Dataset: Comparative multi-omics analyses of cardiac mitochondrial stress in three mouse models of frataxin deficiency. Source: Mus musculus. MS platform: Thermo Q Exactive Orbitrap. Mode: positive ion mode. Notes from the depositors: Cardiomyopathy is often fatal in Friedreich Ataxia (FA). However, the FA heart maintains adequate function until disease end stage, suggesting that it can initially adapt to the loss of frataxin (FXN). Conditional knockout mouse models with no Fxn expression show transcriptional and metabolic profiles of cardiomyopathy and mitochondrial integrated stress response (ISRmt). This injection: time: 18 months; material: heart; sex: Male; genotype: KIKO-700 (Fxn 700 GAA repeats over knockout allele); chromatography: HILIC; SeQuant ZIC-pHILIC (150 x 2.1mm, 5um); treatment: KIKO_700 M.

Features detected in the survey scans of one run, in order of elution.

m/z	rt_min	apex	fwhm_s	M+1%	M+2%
144.982	9.17	7.3e4	43	-	-
568.421	9.17	6.5e4	10	-	-
169.097	9.17	6.0e4	49	-	-
120.081	9.17	5.7e4	25	-	-
171.077	9.17	5.2e4	10	-	-
171.090	9.17	5.1e4	9	-	-
147.081	9.17	4.6e4	9	-	-
174.076	9.17	4.5e4	41	-	-
179.054	9.17	4.4e4	20	-	-
146.981	9.17	4.1e4	37	-	-
138.092	9.17	4.0e4	19	-	-
139.050	9.19	2.4e5	21	-	-
178.108	9.19	2.1e5	20	-	-
124.024	9.19	1.4e5	42	-	-
206.102	9.19	8.7e4	15	-	-
127.087	9.19	7.7e4	54	-	-
423.114	9.19	6.1e4	12	-	-
135.056	9.19	6.0e4	43	-	-
157.134	9.19	5.1e4	46	-	-
368.030	9.19	5.0e4	6	-	-
552.215	9.19	4.9e4	12	-	-
218.114	9.19	4.6e4	28	-	-
183.025	9.19	4.5e4	40	-	-
263.055	9.19	4.2e4	10	-	-
168.066	9.19	4.1e4	45	-	-
299.990	9.19	4.0e4	10	-	-
165.103	9.19	4.0e4	29	-	-
163.050	9.19	3.9e4	38	-	-
196.035	9.19	3.8e4	11	-	-
308.009	9.19	3.8e4	6	-	-
167.056	9.19	3.6e4	37	-	-
179.082	9.19	3.5e4	37	-	-
157.061	9.21	2.4e5	14	-	-
194.118	9.21	2.2e5	48	-	-
130.050	9.21	1.6e5	32	-	-
174.088	9.21	1.3e5	14	-	-
170.970	9.21	1.2e5	16	-	-
439.147	9.21	9.2e4	9	-	-
185.092	9.21	9.2e4	15	-	-
230.114	9.21	7.8e4	10	-	-
224.088	9.21	7.5e4	37	-	-
270.049	9.21	6.9e4	10	-	-
255.091	9.21	6.7e4	14	-	-
226.048	9.21	6.4e4	23	-	-
167.082	9.21	6.1e4	52	-	-
417.151	9.21	6.0e4	14	-	-
149.060	9.21	5.7e4	25	-	-
240.066	9.21	5.4e4	9	-	-
248.113	9.21	4.9e4	14	-	-
226.073	9.21	4.6e4	13	-	-
270.062	9.21	4.5e4	11	-	-
301.101	9.21	4.2e4	7	-	-
348.071	9.21	4.1e4	27	-	-
329.006	9.21	4.1e4	38	-	-
137.059	9.21	3.9e4	40	-	-
147.092	9.21	3.8e4	22	-	-
130.061	9.21	3.7e4	6	-	-
201.027	9.21	3.7e4	34	-	-
259.191	9.21	3.3e4	47	-	-
203.103	9.23	9.1e4	13	-	-
318.073	9.23	7.9e4	15	-	-
340.054	9.23	6.9e4	6	-	-
453.123	9.23	6.2e4	11	-	-
227.070	9.23	5.5e4	26	-	-
324.077	9.23	5.2e4	11	-	-
98.060	9.23	4.5e4	20	-	-
182.026	9.23	4.4e4	32	-	-
188.128	9.23	4.3e4	15	-	-
84.058	9.23	4.2e4	35	-	-
177.066	9.23	3.8e4	41	-	-
373.322	9.23	3.8e4	24	-	-
610.185	9.23	3.4e4	45	-	-
199.108	9.23	3.2e4	40	-	-
185.054	9.23	3.0e4	13	-	-
215.139	9.23	2.7e4	35	-	-
302.095	9.25	8.6e4	16	-	-
431.141	9.25	6.9e4	14	-	-
241.155	9.25	5.5e4	19	-	-
286.026	9.25	4.9e4	13	-	-
164.144	9.25	4.7e4	36	-	-
158.081	9.25	4.7e4	49	-	-
334.129	9.25	4.0e4	8	-	-
216.227	9.25	3.5e4	27	-	-
211.997	9.25	3.4e4	14	-	-
219.145	9.27	1.0e5	11	-	-
277.090	9.27	6.4e4	17	-	-
402.129	9.27	3.9e4	11	-	-
164.092	9.27	3.8e4	40	-	-
164.082	9.27	3.2e4	22	-	-
400.075	9.27	3.1e4	9	-	-
246.109	9.27	3.1e4	10	-	-
182.093	9.27	3.0e4	40	-	-
153.139	9.27	3.0e4	31	-	-
153.102	9.27	3.0e4	33	-	-
176.139	9.30	1.2e5	34	-	-
147.077	9.30	1.1e5	15	-	-
172.120	9.30	5.2e4	11	-	-
227.223	9.30	3.8e4	45	-	-
326.130	9.30	3.7e4	13	-	-
159.077	9.30	3.5e4	30	-	-
376.031	9.30	3.2e4	10	-	-
186.088	9.30	3.1e4	14	-	-
168.052	9.30	3.0e4	21	-	-
186.996	9.30	2.9e4	32	-	-
142.061	9.30	2.8e4	27	-	-
297.991	9.30	2.7e4	33	-	-
109.076	9.32	2.9e5	27	-	-
197.090	9.32	1.7e5	13	-	-
183.074	9.32	8.5e4	10	-	-
84.081	9.32	7.2e4	46	-	-
89.071	9.32	4.6e4	70	-	-
122.547	9.32	4.1e4	22	-	-
150.113	9.32	3.9e4	22	-	-
114.071	9.32	3.6e4	27	-	-
142.050	9.32	2.9e4	33	-	-
76.076	9.32	2.7e4	38	-	-
277.137	9.34	7.1e4	14	-	-
216.084	9.34	4.3e4	12	-	-
112.076	9.34	4.0e4	35	-	-
114.062	9.34	2.9e4	26	-	-
144.138	9.34	2.8e4	36	-	-
145.134	9.34	2.7e4	26	-	-
219.072	9.34	2.7e4	13	-	-
255.155	9.36	2.1e5	15	-	-
303.037	9.36	6.6e4	15	-	-
239.019	9.36	3.8e4	31	-	-
363.058	9.36	3.7e4	13	-	-
379.078	9.36	3.2e4	20	-	-
126.098	9.36	3.2e4	19	-	-
266.124	9.38	2.0e5	27	13	-
203.015	9.38	1.7e5	19	-	-
281.055	9.38	1.3e5	17	-	-
282.069	9.38	7.5e4	17	-	-
192.087	9.38	7.0e4	13	-	-
127.100	9.38	5.8e4	22	-	-
279.001	9.38	4.9e4	15	-	-
307.100	9.38	4.2e4	12	-	-
281.030	9.38	3.6e4	27	-	-
322.081	9.38	3.2e4	14	-	-
126.099	9.38	3.0e4	9	-	-
320.028	9.38	2.7e4	10	-	-
306.116	9.40	3.2e5	19	13	-
127.106	9.40	3.0e5	24	-	-
174.113	9.40	1.2e5	16	-	-
265.077	9.40	1.0e5	15	-	-
298.046	9.40	9.6e4	15	-	-
175.144	9.40	7.3e4	16	-	-
176.092	9.40	6.7e4	33	-	-
165.114	9.40	6.5e4	37	-	-
188.092	9.40	6.3e4	13	-	-
162.088	9.40	4.0e4	13	-	-
207.124	9.40	2.9e4	33	-	-
114.063	9.40	2.7e4	16	-	-
258.110	9.42	1.9e5	14	-	-
287.059	9.42	6.1e4	15	-	-
404.149	9.42	4.4e4	10	-	-
180.102	9.42	2.7e4	35	-	-
422.160	9.45	5.9e4	18	-	-
136.022	9.45	4.2e4	32	-	-
129.139	9.45	4.0e4	37	-	-
100.039	9.45	3.8e4	36	-	-
158.013	9.45	3.1e4	37	-	-
308.091	9.45	2.8e4	27	-	-
231.098	9.45	2.8e4	14	-	-
385.129	9.47	1.3e5	16	16	-
127.050	9.47	1.0e5	16	-	-
322.161	9.47	4.1e4	12	-	-
253.066	9.47	3.8e4	19	-	-
210.043	9.47	3.1e4	7	-	-
173.129	9.47	2.9e4	26	-	-
223.009	9.47	2.7e4	26	-	-
134.118	9.49	2.7e5	27	-	-
117.066	9.49	9.2e4	30	-	-
203.139	9.49	8.2e4	17	-	-
170.048	9.49	4.4e4	12	-	-
179.995	9.49	3.7e4	25	-	-
261.049	9.49	3.0e4	14	-	-
88.076	9.51	1.4e5	52	-	-
280.139	9.51	9.4e4	14	-	-
103.087	9.51	7.0e4	40	-	-
223.093	9.51	4.4e4	16	-	-
251.186	9.51	4.0e4	38	-	-
407.111	9.51	2.8e4	9	-	-
83.063	9.53	4.2e4	12	-	-
177.087	9.53	3.7e4	10	-	-
344.985	9.53	2.9e4	19	-	-
148.994	9.53	2.7e4	31	-	-
144.077	9.55	3.9e4	21	-	-
239.139	9.55	3.8e4	37	-	-
198.043	9.55	3.1e4	10	-	-
204.110	9.58	3.8e5	14	7	-
124.087	9.58	3.7e5	37	-	-
128.954	9.58	1.6e5	38	-	-
262.982	9.58	1.2e5	31	-	-
206.028	9.58	1.0e5	31	-	-
206.103	9.58	7.7e4	13	-	-
99.055	9.58	6.6e4	43	-	-
276.144	9.60	3.9e5	12	14	-
183.044	9.60	2.6e5	12	-	-
245.075	9.60	2.4e5	19	-	-
174.088	9.60	1.0e5	14	-	-
126.022	9.60	5.8e4	35	-	-
227.007	9.60	5.6e4	12	-	-
162.076	9.60	5.1e4	18	-	-
245.136	9.60	3.4e4	16	-	-
128.082	9.60	3.4e4	42	-	-
288.192	9.60	2.8e4	13	-	-
197.059	9.62	3.7e5	12	6	-
180.979	9.62	4.6e4	33	-	-
210.017	9.62	4.5e4	10	-	-
219.041	9.64	1.1e5	12	-	-
225.030	9.64	6.1e4	33	-	-
181.026	9.64	5.7e4	6	-	-
241.023	9.64	5.0e4	12	-	-
80.948	9.64	3.8e4	31	-	-
198.168	9.64	2.8e4	35	-	-
254.081	9.66	2.1e5	12	-	-
168.077	9.66	1.7e5	37	-	-
188.035	9.66	1.3e5	10	-	-
151.097	9.66	1.1e5	59	-	-
247.140	9.66	1.1e5	12	-	-
344.134	9.66	8.4e4	13	-	-
276.063	9.66	5.6e4	10	-	-
288.144	9.66	3.7e4	16	-	-
260.172	9.66	3.7e4	13	-	-
138.022	9.66	3.6e4	12	-	-
265.059	9.66	3.2e4	10	-	-
830.130	9.66	2.9e4	8	-	-
315.203	9.66	2.8e4	8	-	-
171.113	9.68	3.9e5	45	10	-
275.085	9.68	3.1e5	9	9	-
198.089	9.68	2.0e5	11	-	-
148.097	9.68	1.3e5	15	-	-
808.148	9.68	1.1e5	12	32	-
203.053	9.68	1.0e5	8	-	-
264.133	9.68	7.9e4	12	-	-
250.051	9.68	7.8e4	10	-	-
263.074	9.68	7.5e4	9	-	-
301.021	9.68	6.8e4	9	-	-
290.160	9.68	6.5e4	13	-	-
205.127	9.68	6.4e4	37	-	-
285.043	9.68	5.7e4	9	-	-
195.123	9.68	5.7e4	42	-	-
112.087	9.68	4.7e4	33	-	-
347.118	9.68	4.5e4	4	-	-
339.060	9.68	4.1e4	9	-	-
142.087	9.68	4.0e4	32	-	-
824.113	9.68	3.6e4	8	-	-
185.054	9.68	3.6e4	5	-	-
216.067	9.68	3.5e4	6	-	-
244.080	9.68	3.3e4	5	-	-
210.098	9.71	2.2e5	10	-	-
252.108	9.71	8.6e4	9	-	-
369.225	9.71	8.1e4	8	-	-
205.119	9.71	3.1e4	6	-	-
304.088	9.71	3.0e4	8	-	-
181.097	9.71	2.9e4	42	-	-
291.059	9.71	2.8e4	6	-	-
276.192	9.73	3.6e5	10	-	-
263.061	9.73	2.6e5	11	13	-
279.039	9.73	2.1e5	11	-	-
320.066	9.73	2.0e5	10	-	-
248.170	9.73	7.5e4	47	-	-
302.091	9.73	7.2e4	10	-	-
186.186	9.73	5.0e4	48	-	-
200.103	9.73	4.0e4	9	-	-
147.055	9.73	3.9e4	45	-	-
140.070	9.73	3.6e4	16	-	-
186.034	9.73	3.3e4	32	-	-
237.054	9.73	3.2e4	9	-	-
372.084	9.75	1.1e5	6	-	-
230.140	9.75	1.0e5	42	-	-
150.055	9.75	9.1e4	48	-	-
255.101	9.75	8.0e4	6	-	-
187.108	9.75	6.5e4	10	-	-
340.101	9.75	5.7e4	6	-	-
155.129	9.75	5.1e4	15	-	-
758.222	9.75	4.5e4	9	-	-
300.075	9.75	3.7e4	10	-	-
191.082	9.75	3.0e4	28	-	-
124.051	9.75	2.9e4	36	-	-
176.041	9.77	3.5e5	5	-	-
411.162	9.77	3.3e5	6	-	-
170.033	9.77	2.8e5	33	-	-
296.066	9.77	2.1e5	7	-	-
356.079	9.77	1.2e5	6	-	-
221.019	9.77	1.0e5	5	-	-
537.196	9.77	9.8e4	5	-	-
293.054	9.77	8.7e4	5	-	-
410.108	9.77	7.3e4	5	-	-
215.158	9.77	7.1e4	11	-	-
159.100	9.77	6.9e4	6	-	-
354.285	9.77	5.9e4	37	-	-
111.092	9.77	4.9e4	37	-	-
227.061	9.77	4.8e4	31	-	-
218.103	9.77	4.2e4	39	-	-
307.110	9.79	2.1e5	5	-	-
673.302	9.79	1.5e5	5	-	-
218.139	9.79	1.4e5	6	-	-
515.214	9.79	1.1e5	6	-	-
169.080	9.79	7.8e4	54	-	-
195.086	9.79	6.2e4	10	-	-
342.120	9.79	5.9e4	6	-	-
536.166	9.79	5.7e4	15	-	-
164.082	9.79	3.2e4	13	-	-
190.130	9.81	2.7e5	15	-	-
563.233	9.81	1.7e5	12	-	-
432.163	9.81	1.7e5	9	-	-
416.185	9.81	1.4e5	9	-	-
258.124	9.81	1.4e5	5	-	-
679.340	9.81	9.0e4	11	-	-
345.137	9.81	8.6e4	11	-	-
609.794	9.81	6.7e4	5	-	-
212.034	9.81	3.5e4	6	-	-
72.055	9.83	2.1e5	9	-	-
810.407	9.83	1.5e5	8	-	-
214.067	9.83	1.3e5	7	-	-
864.450	9.85	1.2e5	7	-	-
130.051	9.85	9.6e4	5	-	-
740.863	9.85	8.3e4	16	-	-
520.250	9.87	3.5e5	13	-	-
184.074	9.87	2.3e5	15	-	-
155.062	9.87	1.6e5	31	-	-
395.220	9.87	1.3e5	19	-	-
361.115	9.87	1.2e5	17	-	-
259.108	9.87	9.3e4	16	-	-
271.071	9.89	3.9e5	21	-	-
261.118	9.89	5.1e4	8	-	-
255.094	9.91	2.8e5	22	-	-
263.128	9.93	3.0e5	12	-	-
213.142	9.93	2.3e5	16	-	-
588.110	9.93	2.2e5	10	-	-
132.446	9.95	3.4e5	18	-	-
177.075	9.95	1.7e5	18	-	-
984.030	9.97	3.6e5	12	49	-
137.071	9.97	1.9e5	74	-	-
578.417	9.99	1.8e5	12	-	-
237.084	9.99	7.4e4	21	-	-
279.094	9.99	6.2e4	12	-	-
787.926	10.01	2.5e5	16	-	-
863.949	10.01	2.0e5	12	67	-
168.077	10.01	1.9e5	13	-	-
230.045	10.01	1.7e5	19	-	-
609.794	10.01	1.4e5	11	-	-
984.531	10.03	2.9e5	13	-	-
798.415	10.03	1.8e5	13	-	-
199.181	10.03	1.4e5	17	-	-
230.080	10.03	6.9e4	14	-	-
72.055	10.05	4.2e5	10	-	-
245.136	10.05	2.2e5	18	-	-
132.110	10.07	2.9e5	23	-	-
363.161	10.07	2.0e5	12	-	-
112.051	10.09	3.8e5	58	-	-
732.879	10.09	1.6e5	10	-	-
836.433	10.09	1.1e5	6	-	-
87.055	10.09	1.0e5	19	-	-
733.380	10.09	6.6e4	20	-	-
658.360	10.09	5.5e4	17	-	-
376.176	10.11	3.9e5	13	-	-
74.060	10.11	3.8e5	28	-	-
184.090	10.11	3.7e5	16	-	-
102.066	10.11	2.2e5	29	-	-
201.117	10.11	1.8e5	12	-	-
417.202	10.11	1.2e5	5	-	-
547.252	10.11	1.1e5	12	-	-
115.095	10.11	1.1e5	12	-	-
100.051	10.11	1.0e5	6	-	-
809.407	10.13	3.9e5	24	42	-
547.270	10.13	2.8e5	12	-	-
127.032	10.13	2.4e5	16	-	-
623.305	10.13	1.7e5	8	-	-
91.052	10.13	1.4e5	15	-	-
492.235	10.13	1.4e5	8	-	-
231.094	10.13	9.8e4	17	-	-
272.018	10.15	1.2e5	15	-	-
645.287	10.17	1.4e5	5	-	-
241.155	10.17	1.2e5	11	-	-
208.075	10.17	1.1e5	26	-	-
125.107	10.17	1.0e5	19	-	-
179.064	10.17	9.7e4	5	-	-
124.076	10.17	9.5e4	16	-	-
438.180	10.17	9.2e4	5	-	-
116.107	10.17	8.5e4	15	-	-
199.039	10.17	8.1e4	13	-	-
160.134	10.19	1.4e5	17	-	-
307.110	10.19	1.1e5	5	-	-
188.102	10.19	1.1e5	13	-	-
153.066	10.19	1.0e5	16	-	-
309.129	10.19	8.0e4	8	-	-
456.163	10.19	7.5e4	5	-	-
247.129	10.19	7.1e4	7	-	-
459.185	10.19	5.0e4	6	-	-
258.076	10.19	3.5e4	7	-	-
287.146	10.21	2.3e5	10	-	-
176.041	10.21	1.8e5	7	-	-
481.167	10.21	1.7e5	7	-	-
400.109	10.21	1.5e5	6	-	-
180.045	10.21	1.4e5	12	-	-
155.082	10.21	9.5e4	15	-	-
268.052	10.21	9.3e4	7	-	-
